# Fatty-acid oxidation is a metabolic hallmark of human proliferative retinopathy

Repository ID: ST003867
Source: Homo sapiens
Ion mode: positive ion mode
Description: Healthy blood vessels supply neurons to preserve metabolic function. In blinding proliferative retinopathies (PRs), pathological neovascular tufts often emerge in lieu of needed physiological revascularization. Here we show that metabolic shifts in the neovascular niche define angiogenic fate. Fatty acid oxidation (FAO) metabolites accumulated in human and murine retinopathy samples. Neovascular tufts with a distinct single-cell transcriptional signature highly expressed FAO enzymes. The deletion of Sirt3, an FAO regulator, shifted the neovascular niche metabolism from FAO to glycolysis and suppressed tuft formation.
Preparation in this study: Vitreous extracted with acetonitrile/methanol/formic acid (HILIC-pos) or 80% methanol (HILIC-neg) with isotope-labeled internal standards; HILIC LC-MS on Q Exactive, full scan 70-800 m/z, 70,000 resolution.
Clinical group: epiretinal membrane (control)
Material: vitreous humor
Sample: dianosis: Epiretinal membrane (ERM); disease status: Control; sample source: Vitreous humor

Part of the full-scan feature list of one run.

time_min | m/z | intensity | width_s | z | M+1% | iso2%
8.00 | 129.052 | 8.8e4 | 9 | - | - | -
8.01 | 226.952 | 6.2e5 | 8 | 1 | 3 | -
8.01 | 159.969 | 1.2e5 | 18 | - | - | -
8.01 | 244.154 | 3.4e5 | 4 | 1 | 14 | -
8.01 | 434.218 | 1.4e5 | 5 | 1 | 22 | -
8.02 | 182.985 | 1.3e6 | 13 | 1 | 5 | -
8.02 | 146.081 | 1.1e5 | 5 | - | - | -
8.03 | 177.025 | 3.9e5 | 4 | - | - | -
8.03 | 192.999 | 3.2e5 | 3 | - | - | -
8.03 | 208.973 | 1.8e5 | 4 | - | - | -
8.03 | 153.100 | 1.2e5 | 3 | - | - | -
8.03 | 342.989 | 8.3e4 | 3 | - | - | -
8.04 | 222.988 | 1.1e6 | 9 | - | - | -
8.04 | 152.032 | 5.0e5 | 2 | - | - | -
8.04 | 427.079 | 4.6e5 | 2 | - | - | -
8.04 | 327.015 | 2.0e5 | 3 | - | - | -
8.04 | 87.055 | 1.9e5 | 9 | - | - | -
8.04 | 595.130 | 1.7e5 | 2 | - | - | -
8.04 | 443.053 | 1.7e5 | 3 | - | - | -
8.04 | 259.028 | 8.4e4 | 3 | - | - | -
8.04 | 214.085 | 8.3e4 | 3 | - | - | -
8.04 | 611.104 | 7.0e4 | 2 | - | - | -
8.05 | 133.061 | 8.7e5 | 6 | 1 | 5 | -
8.05 | 513.127 | 5.9e5 | 3 | 1 | 11 | -
8.05 | 345.076 | 2.5e5 | 4 | - | - | -
8.05 | 529.101 | 2.4e5 | 3 | - | - | -
8.05 | 681.178 | 2.1e5 | 3 | 1 | 30 | -
8.05 | 361.050 | 1.4e5 | 3 | - | - | -
8.05 | 122.096 | 7.8e4 | 25 | - | - | -
8.06 | 101.071 | 9.0e5 | 2 | - | - | -
8.06 | 391.039 | 3.0e5 | 8 | 1 | 16 | 11
8.06 | 401.262 | 2.6e5 | 5 | - | - | -
8.06 | 697.152 | 1.1e5 | 3 | - | - | -
8.06 | 140.107 | 1.1e5 | 37 | - | - | -
8.06 | 98.512 | 6.8e4 | 35 | - | - | -
8.07 | 559.091 | 3.8e5 | 7 | 1 | 28 | 14
8.07 | 155.043 | 3.0e5 | 7 | - | - | -
8.07 | 619.155 | 1.1e5 | 3 | - | - | -
8.07 | 787.205 | 1.0e5 | 2 | 2 | 66 | -
8.07 | 214.084 | 8.9e4 | 12 | - | - | -
8.07 | 226.050 | 8.8e4 | 4 | - | - | -
8.07 | 200.128 | 7.9e4 | 5 | - | - | -
8.07 | 153.091 | 6.8e4 | 40 | - | - | -
8.08 | 711.168 | 8.5e5 | 7 | 1 | 23 | 8
8.08 | 134.118 | 6.1e5 | 4 | 1 | 5 | -
8.08 | 169.054 | 5.9e5 | 3 | - | - | -
8.08 | 209.012 | 2.4e5 | 8 | - | - | -
8.08 | 224.986 | 1.5e5 | 9 | - | - | -
8.08 | 170.096 | 9.7e4 | 24 | - | - | -
8.08 | 443.117 | 7.9e4 | 8 | - | - | -
8.08 | 175.119 | 7.4e4 | 6 | - | - | -
8.08 | 705.149 | 6.5e5 | 6 | 1 | 25 | -
8.08 | 537.098 | 5.1e5 | 6 | - | - | -
8.08 | 242.022 | 3.5e5 | 7 | - | - | -
8.08 | 479.050 | 2.7e5 | 7 | - | - | -
8.08 | 721.123 | 2.2e5 | 5 | 1 | 32 | -
8.08 | 392.749 | 1.8e5 | 5 | 2 | 36 | -
8.08 | 186.029 | 1.8e5 | 5 | - | - | -
8.08 | 647.102 | 1.1e5 | 5 | - | - | -
8.08 | 386.238 | 1.1e5 | 4 | - | - | -
8.08 | 315.128 | 8.5e4 | 5 | - | - | -
8.08 | 97.969 | 8.1e4 | 3 | - | - | -
8.08 | 192.037 | 7.8e4 | 4 | - | - | -
8.08 | 168.810 | 7.0e4 | 4 | - | - | -
8.09 | 171.076 | 9.6e5 | 4 | 1 | 7 | -
8.09 | 148.073 | 7.4e5 | 4 | 1 | 3 | -
8.09 | 170.055 | 6.0e5 | 5 | - | - | -
8.09 | 369.047 | 5.2e5 | 5 | - | - | -
8.09 | 337.109 | 4.1e5 | 5 | 1 | 7 | -
8.09 | 347.065 | 3.3e5 | 5 | - | - | -
8.09 | 147.279 | 1.6e5 | 5 | - | - | -
8.09 | 231.145 | 1.6e5 | 3 | - | - | -
8.09 | 553.072 | 1.5e5 | 5 | - | - | -
8.09 | 703.180 | 1.5e5 | 7 | - | - | -
8.09 | 535.130 | 1.3e5 | 5 | - | - | -
8.09 | 85.028 | 1.3e5 | 4 | - | - | -
8.09 | 169.308 | 1.2e5 | 5 | - | - | -
8.09 | 331.092 | 1.2e5 | 4 | - | - | -
8.09 | 146.875 | 1.0e5 | 4 | - | - | -
8.09 | 514.087 | 9.7e4 | 6 | - | - | -
8.09 | 377.725 | 8.7e4 | 3 | - | - | -
8.09 | 795.193 | 8.2e4 | 3 | - | - | -
8.09 | 524.134 | 8.2e4 | 7 | - | - | -
8.09 | 371.047 | 8.2e4 | 6 | - | - | -
8.09 | 399.347 | 8.1e4 | 26 | - | - | -
8.10 | 193.058 | 3.6e5 | 5 | - | - | -
8.10 | 102.055 | 2.9e5 | 5 | - | - | -
8.10 | 106.086 | 2.7e5 | 5 | - | - | -
8.10 | 727.141 | 2.0e5 | 6 | - | - | -
8.10 | 377.064 | 1.3e5 | 7 | - | - | -
8.10 | 153.029 | 1.1e5 | 3 | - | - | -
8.10 | 125.096 | 1.0e5 | 24 | - | - | -
8.10 | 268.983 | 9.7e4 | 10 | - | - | -
8.10 | 521.126 | 9.7e4 | 4 | - | - | -
8.10 | 353.075 | 8.8e4 | 4 | - | - | -
8.10 | 616.146 | 8.6e4 | 4 | - | - | -
8.10 | 519.065 | 7.5e4 | 4 | - | - | -
8.11 | 168.006 | 6.7e5 | 5 | - | - | -
8.11 | 124.037 | 3.3e5 | 5 | - | - | -
8.11 | 129.066 | 2.2e5 | 6 | - | - | -
8.11 | 532.121 | 2.1e5 | 4 | - | - | -
8.11 | 310.999 | 2.0e5 | 8 | - | - | -
8.11 | 208.018 | 1.9e5 | 7 | - | - | -
8.11 | 376.069 | 1.4e5 | 8 | - | - | -
8.11 | 545.114 | 1.4e5 | 8 | - | - | -
8.11 | 527.644 | 1.2e5 | 7 | - | - | -
8.11 | 538.101 | 1.1e5 | 4 | - | - | -
8.11 | 611.670 | 1.1e5 | 6 | - | - | -
8.11 | 310.990 | 9.0e4 | 4 | - | - | -
8.11 | 619.656 | 8.1e4 | 6 | - | - | -
8.11 | 191.045 | 8.0e4 | 5 | - | - | -
8.11 | 539.099 | 7.3e4 | 6 | - | - | -
8.12 | 528.147 | 7.8e5 | 8 | - | - | -
8.12 | 166.086 | 4.3e5 | 19 | 1 | 13 | -
8.12 | 779.219 | 1.2e5 | 4 | 2 | 63 | -
8.12 | 448.094 | 8.0e4 | 3 | - | - | -
8.13 | 110.020 | 1.1e5 | 5 | - | - | -
8.13 | 185.028 | 1.1e5 | 2 | - | - | -
8.13 | 703.682 | 1.0e5 | 4 | - | - | -
8.13 | 136.097 | 9.2e4 | 6 | - | - | -
8.13 | 214.083 | 8.2e4 | 3 | - | - | -
8.14 | 83.060 | 6.0e5 | 39 | - | - | -
8.14 | 116.071 | 5.0e5 | 2 | - | - | -
8.14 | 707.150 | 1.4e5 | 7 | - | - | -
8.14 | 146.118 | 1.1e5 | 3 | - | - | -
8.14 | 203.114 | 9.1e4 | 4 | - | - | -
8.14 | 689.177 | 9.0e4 | 3 | - | - | -
8.14 | 184.097 | 8.9e4 | 14 | - | - | -
8.14 | 183.989 | 7.2e4 | 16 | - | - | -
8.14 | 695.695 | 8.3e4 | 7 | - | - | -
8.15 | 70.065 | 3.8e5 | 2 | - | - | -
8.15 | 611.168 | 2.4e5 | 4 | - | - | -
8.15 | 173.081 | 1.2e5 | 35 | - | - | -
8.15 | 529.148 | 1.1e5 | 8 | - | - | -
8.15 | 250.178 | 1.1e5 | 14 | - | - | -
8.16 | 427.079 | 2.5e5 | 4 | 1 | 17 | -
8.16 | 157.097 | 1.2e5 | 4 | - | - | -
8.16 | 443.053 | 1.1e5 | 4 | - | - | -
8.16 | 138.091 | 7.3e4 | 20 | - | - | -
8.16 | 139.963 | 7.0e4 | 15 | - | - | -
8.17 | 148.080 | 8.1e5 | 2 | - | - | -
8.17 | 103.956 | 8.3e4 | 31 | - | - | -
8.18 | 496.137 | 2.0e5 | 3 | 1 | 16 | -
8.18 | 327.015 | 1.8e5 | 7 | - | - | -
8.18 | 342.989 | 8.2e4 | 3 | - | - | -
8.18 | 214.084 | 7.6e4 | 6 | - | - | -
8.19 | 182.985 | 1.3e6 | 17 | 1 | 2 | -
8.19 | 70.065 | 1.3e6 | 2 | 1 | 3 | -
8.19 | 144.982 | 9.0e5 | 13 | - | - | -
8.19 | 328.086 | 1.1e5 | 3 | - | - | -
8.20 | 160.035 | 3.8e5 | 3 | - | - | -
8.20 | 259.028 | 8.1e4 | 6 | - | - | -
8.23 | 242.926 | 1.3e5 | 10 | - | - | -
8.24 | 226.952 | 4.5e5 | 10 | - | - | -
8.24 | 408.252 | 7.5e4 | 5 | 2 | 35 | -
8.26 | 217.107 | 6.5e5 | 10 | - | - | -
8.26 | 217.130 | 1.7e5 | 4 | 1 | 11 | -
8.26 | 142.948 | 1.1e5 | 12 | - | - | -
8.27 | 423.275 | 1.9e5 | 5 | 2 | 42 | -
8.27 | 164.930 | 1.8e5 | 12 | - | - | -
8.27 | 180.990 | 8.1e4 | 15 | - | - | -
8.28 | 268.052 | 1.0e6 | 4 | 1 | 8 | 5
8.28 | 252.078 | 6.6e5 | 4 | 1 | 9 | 5
8.28 | 274.060 | 8.6e4 | 5 | - | - | -
8.28 | 118.065 | 5.5e5 | 36 | - | - | -
8.28 | 203.139 | 4.2e5 | 4 | 1 | 8 | -
8.28 | 186.106 | 2.1e5 | 4 | 1 | 11 | -
8.28 | 113.964 | 1.5e5 | 38 | - | - | -
8.28 | 129.052 | 1.2e5 | 9 | - | - | -
8.28 | 290.160 | 8.4e4 | 4 | - | - | -
8.29 | 141.000 | 7.5e5 | 15 | - | - | -
8.29 | 274.086 | 1.4e5 | 4 | - | - | -
8.29 | 214.084 | 9.6e4 | 14 | - | - | -
8.29 | 89.071 | 7.3e4 | 36 | - | - | -
8.30 | 266.152 | 7.8e4 | 14 | - | - | -
8.31 | 186.113 | 1.1e6 | 3 | 1 | 9 | -
8.31 | 90.977 | 2.0e5 | 12 | - | - | -
8.31 | 138.995 | 1.9e5 | 16 | - | - | -
8.31 | 142.086 | 1.4e5 | 34 | - | - | -
8.31 | 247.159 | 8.5e4 | 7 | - | - | -
8.32 | 158.964 | 1.7e5 | 11 | - | - | -
8.32 | 157.084 | 1.2e5 | 15 | - | - | -
8.33 | 214.095 | 9.6e4 | 13 | - | - | -
8.34 | 125.084 | 7.6e4 | 13 | - | - | -
8.35 | 104.107 | 9.6e5 | 2 | - | - | -
8.35 | 306.895 | 7.1e4 | 7 | - | - | -
8.35 | 114.066 | 5.3e5 | 2 | - | - | -
8.35 | 247.173 | 1.8e5 | 10 | - | - | -
8.35 | 165.114 | 1.5e5 | 31 | - | - | -
8.36 | 152.022 | 1.0e6 | 3 | - | - | -
8.36 | 248.164 | 4.4e5 | 12 | - | - | -
8.36 | 312.015 | 1.4e5 | 5 | - | - | -
8.36 | 244.028 | 8.6e4 | 6 | - | - | -
8.36 | 134.019 | 7.4e4 | 5 | - | - | -
8.36 | 132.817 | 7.0e4 | 2 | - | - | -
8.37 | 460.161 | 1.6e5 | 4 | - | - | -
8.37 | 253.983 | 1.2e5 | 4 | - | - | -
8.37 | 131.342 | 1.1e5 | 2 | - | - | -
8.37 | 397.079 | 1.0e5 | 3 | - | - | -
8.37 | 142.123 | 7.2e4 | 16 | - | - | -
